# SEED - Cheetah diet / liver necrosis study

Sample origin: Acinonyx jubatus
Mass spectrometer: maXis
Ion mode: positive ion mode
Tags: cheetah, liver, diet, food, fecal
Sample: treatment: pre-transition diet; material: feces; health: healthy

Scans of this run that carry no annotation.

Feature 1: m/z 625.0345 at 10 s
```text
623.0315 / 173
622.0288 / 1000
540.0068 / 125
477.9897 / 46
```

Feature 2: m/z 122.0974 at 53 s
```text
106.0740 / 171
105.0704 / 1000
105.0451 / 243
104.0602 / 43
103.0549 / 715
95.0499 / 181
79.0551 / 394
78.0419 / 69
77.0400 / 439
```

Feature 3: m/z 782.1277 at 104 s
```text
622.0317 / 173
161.1083 / 179
145.0852 / 114
144.0818 / 1000
```

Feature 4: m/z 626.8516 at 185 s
```text
625.0336 / 108
624.0349 / 1000
623.0330 / 405
622.0239 / 62
560.0341 / 42
542.0063 / 127
541.0151 / 78
393.9868 / 42
317.1455 / 71
186.1244 / 55
185.1686 / 48
155.0818 / 42
```

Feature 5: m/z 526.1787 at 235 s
```text
521.1730 / 84
505.1644 / 83
504.1658 / 258
503.1632 / 1000
487.1547 / 50
486.1579 / 120
485.1528 / 488
423.2010 / 59
405.1977 / 44
388.1866 / 51
387.1864 / 78
369.1764 / 69
196.9453 / 66
```

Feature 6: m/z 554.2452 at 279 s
```text
554.2436 / 1000
536.2382 / 167
500.2245 / 41
148.0039 / 32
```

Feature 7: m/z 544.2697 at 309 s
```text
544.2667 / 1000
542.2375 / 52
526.2494 / 59
508.2516 / 43
```

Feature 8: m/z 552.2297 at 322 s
```text
548.2260 / 63
547.2216 / 212
530.2186 / 175
529.2147 / 811
513.2031 / 139
512.2047 / 291
511.2020 / 1000
494.1935 / 224
493.1935 / 806
449.2586 / 104
432.2511 / 79
431.2483 / 234
415.2461 / 66
414.2377 / 206
413.2361 / 789
396.2292 / 202
395.2263 / 614
201.1667 / 74
175.1482 / 61
115.9618 / 46
109.1001 / 46
95.0868 / 49
```

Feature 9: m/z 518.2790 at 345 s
```text
496.2661 / 42
495.2622 / 90
481.1849 / 44
477.2477 / 80
475.2371 / 41
468.2720 / 172
467.2675 / 419
466.2542 / 176
465.2533 / 929
464.2379 / 64
451.2693 / 47
450.2601 / 252
449.2568 / 729
448.2489 / 146
447.2426 / 671
446.2333 / 52
435.2474 / 44
432.2488 / 212
431.2477 / 1000
431.1845 / 40
430.2383 / 134
429.2315 / 547
414.2405 / 59
413.2401 / 459
411.2252 / 93
395.2308 / 202
```

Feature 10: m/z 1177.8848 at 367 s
```text
786.5952 / 60
785.5916 / 116
376.2939 / 45
375.2903 / 177
373.2748 / 45
358.2834 / 264
357.2799 / 1000
339.2694 / 61
```

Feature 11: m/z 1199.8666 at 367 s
```text
808.5775 / 82
807.5748 / 167
433.2930 / 128
416.2867 / 262
415.2828 / 984
414.2707 / 306
413.2669 / 1000
```

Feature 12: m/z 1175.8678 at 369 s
```text
839.4885 / 40
783.5694 / 117
765.5670 / 50
447.2433 / 50
413.2679 / 109
375.2885 / 114
374.2752 / 49
373.2756 / 208
359.2822 / 63
358.2823 / 194
357.2791 / 1000
356.2624 / 45
355.2629 / 232
339.2710 / 95
```
